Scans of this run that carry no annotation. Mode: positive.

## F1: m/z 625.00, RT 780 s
89.060 45
100.076 13
117.091 17
133.086 100
177.112 61
201.047 20
221.139 23
265.165 16
279.093 18
309.192 14
341.341 39
385.367 30
574.387 21
574.888 14

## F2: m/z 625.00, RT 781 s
89.060 44
100.076 14
117.091 15
133.086 100
177.112 62
201.047 22
221.139 23
265.165 15
279.094 22
341.342 42
385.368 31
574.385 25
574.887 13

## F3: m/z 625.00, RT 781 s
89.060 44
100.076 13
117.091 16
133.086 100
177.112 63
201.047 21
221.138 22
250.178 11
265.165 16
279.094 19
309.191 13
341.341 37
385.368 30
574.386 24
574.888 15

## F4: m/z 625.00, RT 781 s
89.060 44
100.076 12
117.091 15
133.086 100
177.112 58
201.047 19
221.138 22
250.179 15
265.165 15
279.094 19
309.191 11
341.342 37
385.368 29
574.387 23
574.889 13

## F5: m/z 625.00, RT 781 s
89.060 47
100.076 13
117.091 14
133.086 100
177.112 62
201.046 22
221.138 21
250.178 16
265.165 15
279.094 22
309.191 10
341.341 38
385.367 28
459.280 12
574.386 25
574.888 13

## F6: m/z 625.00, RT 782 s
89.060 48
100.076 12
117.092 15
133.086 100
177.112 60
201.047 22
221.139 20
250.179 16
265.165 14
279.093 20
309.191 10
341.342 37
385.368 26
459.281 13
574.387 25
574.889 15

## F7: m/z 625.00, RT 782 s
89.060 49
100.076 13
117.091 14
133.086 100
177.112 61
201.046 21
221.138 21
250.177 12
265.166 15
279.094 21
309.191 10
341.342 38
385.367 25
415.255 11
459.281 13
574.387 24
574.887 16

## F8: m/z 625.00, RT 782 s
89.060 45
100.076 14
117.092 15
133.086 100
177.112 59
201.047 25
221.139 20
265.166 13
279.093 21
341.342 36
385.368 25
415.254 13
459.281 11
574.387 23
574.888 15
601.465 15

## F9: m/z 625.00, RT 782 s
89.060 49
100.076 14
117.091 12
133.086 100
177.112 58
201.046 23
221.138 18
265.165 13
279.094 23
341.341 33
385.368 24
415.254 15
574.386 24
574.888 14
601.465 33
602.469 9

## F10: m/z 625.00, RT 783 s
89.060 51
100.076 14
117.091 13
133.086 100
177.113 60
201.046 23
221.139 20
265.165 12
279.093 25
341.341 36
371.228 10
385.367 24
415.254 17
574.386 23
574.888 14
601.465 69
602.468 22

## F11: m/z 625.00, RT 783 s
89.060 36
100.077 11
117.091 10
133.086 80
177.112 44
201.047 22
221.139 14
265.165 8
279.094 21
341.342 26
371.228 10
385.368 17
415.254 12
557.440 11
574.388 18
574.888 10
579.483 10
601.465 100
602.469 33

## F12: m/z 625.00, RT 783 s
89.060 20
100.076 6
117.091 5
133.086 41
177.112 22
201.047 11
221.138 7
279.094 11
341.342 13
371.228 7
385.367 9
415.254 5
557.439 13
574.386 8
574.888 5
579.484 9
601.465 100
602.469 34
603.471 6

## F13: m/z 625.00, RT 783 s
89.060 12
100.076 4
133.086 24
177.112 13
201.047 7
279.094 7
341.341 7
371.229 4
385.368 5
557.438 16
558.442 4
574.386 5
579.483 8
601.465 100
602.469 33
603.471 7

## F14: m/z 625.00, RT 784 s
89.060 7
133.086 16
177.113 8
201.047 5
279.094 5
341.342 4
557.439 21
558.442 6
579.483 8
601.465 100
602.469 33
603.472 7

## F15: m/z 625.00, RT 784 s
89.060 6
133.086 11
177.112 6
513.412 4
557.439 28
558.442 9
579.483 8
601.465 100
602.469 34
603.472 7

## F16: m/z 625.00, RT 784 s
89.060 5
133.086 9
177.112 4
513.413 8
557.439 39
558.442 12
579.483 8
601.465 100
602.469 33
603.471 7

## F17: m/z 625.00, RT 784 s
133.087 7
513.413 15
514.417 4
557.439 56
558.442 17
579.484 8
580.497 4
601.465 100
602.469 34
603.472 7

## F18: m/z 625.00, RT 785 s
133.086 7
469.386 6
513.412 27
514.416 7
535.457 4
557.439 78
558.442 24
559.445 5
579.483 8
580.502 5
601.465 100
602.469 33
603.471 7

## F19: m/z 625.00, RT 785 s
133.086 7
469.386 12
513.412 48
514.416 13
535.457 5
557.439 100
558.442 31
559.444 6
579.483 7
580.505 5
601.465 87
602.468 29
603.471 6

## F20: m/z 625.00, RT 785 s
133.086 6
425.360 5
469.386 20
470.390 5
513.412 64
514.416 18
535.457 5
557.439 100
558.442 31
559.444 6
579.483 5
580.509 5
601.465 58
602.468 19

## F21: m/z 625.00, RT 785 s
133.086 5
425.360 9
469.387 35
470.390 9
513.413 89
514.416 25
535.457 5
557.439 100
558.442 31
559.444 6
601.465 37
602.469 12

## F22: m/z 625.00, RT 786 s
133.086 4
425.360 15
469.386 48
470.390 13
513.412 100
514.416 29
515.418 5
535.457 4
557.439 81
558.442 25
559.445 5
601.465 19
602.469 6

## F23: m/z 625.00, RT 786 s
425.360 21
426.364 5
469.386 60
470.390 16
513.412 100
514.416 28
515.419 4
557.438 56
558.442 17
601.465 8

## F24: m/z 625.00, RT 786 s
201.047 4
279.094 4
425.360 33
426.364 8
469.387 77
470.390 20
513.413 100
514.416 28
515.419 5
557.439 37
558.443 11

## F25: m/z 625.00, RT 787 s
201.047 5
279.094 6
425.360 50
426.363 12
469.386 100
470.390 25
513.413 99
514.416 27
515.419 4
557.439 24
558.442 7

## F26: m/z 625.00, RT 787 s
201.047 6
279.094 6
425.360 62
426.364 16
469.386 100
470.390 26
513.413 75
514.416 21
557.439 12

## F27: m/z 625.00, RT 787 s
100.076 4
201.047 7
279.093 7
381.334 4
425.360 77
426.364 18
469.386 100
470.390 26
513.412 56
514.416 15
557.438 6

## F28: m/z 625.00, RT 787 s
100.076 7
201.047 13
279.094 13
381.334 7
425.360 99
426.364 24
469.386 100
470.390 27
513.412 43
514.416 12
524.361 6
557.440 4

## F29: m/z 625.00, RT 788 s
100.076 9
201.047 18
279.094 17
381.334 8
425.360 100
426.364 22
429.373 5
441.298 6
443.334 5
457.349 6
469.386 77
470.390 18
513.412 27
514.416 6
524.360 8
524.862 5

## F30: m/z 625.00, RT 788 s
100.076 16
117.091 5
124.087 6
201.047 34
279.094 35
280.097 6
381.334 10
425.360 100
426.364 23
429.372 6
441.297 14
443.334 8
457.351 10
469.387 59
470.390 14
487.362 5
513.413 20
514.416 5
524.360 14
524.863 8
559.290 5

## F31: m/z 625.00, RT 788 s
100.076 31
117.091 9
124.087 14
133.086 8
175.133 7
201.047 62
229.142 6
233.176 7
279.094 57
280.098 9
284.296 5
301.077 6
381.335 12
399.310 8
413.324 6
425.360 100
426.364 24
429.317 10
429.375 8
441.299 34
442.303 8
443.335 17
457.351 19
469.387 50
470.391 11
487.361 10
501.375 5
513.413 23
514.418 7
524.360 32
524.862 19
525.364 7
531.386 6
559.290 11

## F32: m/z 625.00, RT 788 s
100.076 56
117.092 17
124.087 20
133.086 11
149.023 10
175.133 11
186.125 10
201.047 100
202.051 9
229.142 10
233.177 10
279.094 100
280.098 16
301.077 11
381.334 10
399.309 16
413.325 13
425.360 69
426.363 16
429.320 16
441.298 72
442.301 15
443.334 28
457.351 35
469.387 32
473.346 11
487.364 20
513.414 31
524.360 55
524.862 29
525.361 9
531.390 12
559.290 19
619.423 10

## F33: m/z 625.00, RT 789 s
98.985 8
100.076 46
117.091 16
124.087 21
133.085 10
148.088 7
149.024 8
175.133 11
201.047 94
202.052 11
229.141 9
233.176 9
279.094 100
280.098 17
301.076 9
399.308 12
413.326 13
425.360 25
429.320 13
441.298 74
442.303 18
443.334 23
457.348 29
469.387 18
473.346 8
487.361 15
501.378 8
513.412 20
524.361 46
524.863 22
531.388 9
559.290 20

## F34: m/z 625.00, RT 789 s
100.076 50
117.091 16
124.087 23
133.087 14
149.023 10
175.133 14
186.126 10
201.047 99
202.050 11
229.142 9
233.177 9
279.094 96
280.097 15
399.308 16
413.325 15
425.361 11
429.317 14
441.298 100
442.302 23
443.334 27
457.351 38
469.386 17
487.361 16
501.377 10
513.414 22
524.360 41
524.862 29
525.363 10
531.387 11
559.290 23

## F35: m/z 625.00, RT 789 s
100.076 47
117.091 15
124.088 22
133.086 12
149.024 11
175.134 13
201.047 98
202.051 9
229.143 10
279.094 100
280.098 19
301.078 10
399.309 11
413.327 11
429.318 12
441.298 91
442.301 22
443.333 27
457.350 31
469.386 16
473.343 9
487.362 14
501.380 9
513.413 20
524.360 45
524.862 23
525.364 8
531.387 10
559.287 20
619.436 10

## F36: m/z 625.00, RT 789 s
100.076 53
117.092 14
124.087 21
133.088 11
149.023 11
175.133 13
186.125 9
201.047 93
202.049 8
229.142 11
233.177 8
279.093 88
280.098 15
301.077 8
399.308 11
413.325 12
429.318 13
441.298 100
442.303 24
443.333 27
457.351 33
458.356 8
469.387 17
487.363 15
501.379 9
513.415 16
524.361 43
524.861 22
525.364 8
531.387 10
559.291 20
575.411 7

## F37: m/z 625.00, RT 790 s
100.076 50
117.093 13
124.087 23
133.086 11
149.023 11
175.134 12
201.047 97
202.050 10
233.176 7
279.094 92
280.098 16
301.076 7
399.311 12
413.325 10
429.319 12
441.298 100
442.303 25
443.333 26
457.350 32
458.355 7
469.387 17
473.346 8
487.361 14
501.379 8
513.413 11
524.360 33
524.863 20
531.385 9
545.410 7
559.289 18
575.409 8

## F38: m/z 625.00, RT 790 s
98.985 8
100.076 46
117.092 13
124.088 19
133.087 10
149.024 15
175.131 7
186.123 7
201.046 89
202.049 8
233.175 8
279.094 90
280.098 12
301.076 8
399.308 15
413.324 13
429.320 13
441.298 100
442.302 23
443.334 25
457.351 30
469.385 16
473.347 9
487.362 15
501.376 8
513.414 13
524.360 31
524.861 17
525.365 7
531.388 9
559.291 22
619.428 10

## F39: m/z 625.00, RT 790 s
100.076 47
117.092 12
124.088 22
133.087 11
149.024 14
175.132 8
201.047 100
202.051 9
229.142 8
233.177 8
279.094 91
280.097 14
301.077 9
399.308 10
413.322 11
429.321 12
441.298 99
442.302 25
443.333 23
457.350 35
458.355 7
469.386 19
473.346 9
487.358 13
501.377 8
513.413 9
524.361 31
524.863 15
531.390 10
559.290 21
603.411 8
619.434 8

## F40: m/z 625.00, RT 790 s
100.076 47
117.090 10
124.087 19
133.087 11
149.023 14
175.133 10
177.115 7
186.125 8
201.047 84
202.052 8
229.143 8
233.176 9
279.094 80
280.098 13
301.076 9
399.310 11
413.322 11
429.318 14
441.298 100
442.302 22
443.334 26
457.351 32
458.357 6
469.387 17
473.345 9
487.363 14
501.378 8
513.417 8
524.360 22
524.859 12
531.387 9
559.289 18
603.408 10

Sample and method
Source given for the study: cover crops
Preparation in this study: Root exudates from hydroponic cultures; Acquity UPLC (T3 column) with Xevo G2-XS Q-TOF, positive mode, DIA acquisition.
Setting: hydroponic
Material: root exudate
Method: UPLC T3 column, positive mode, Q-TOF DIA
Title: CoverCrop RootExudates LCMS/MS DIA
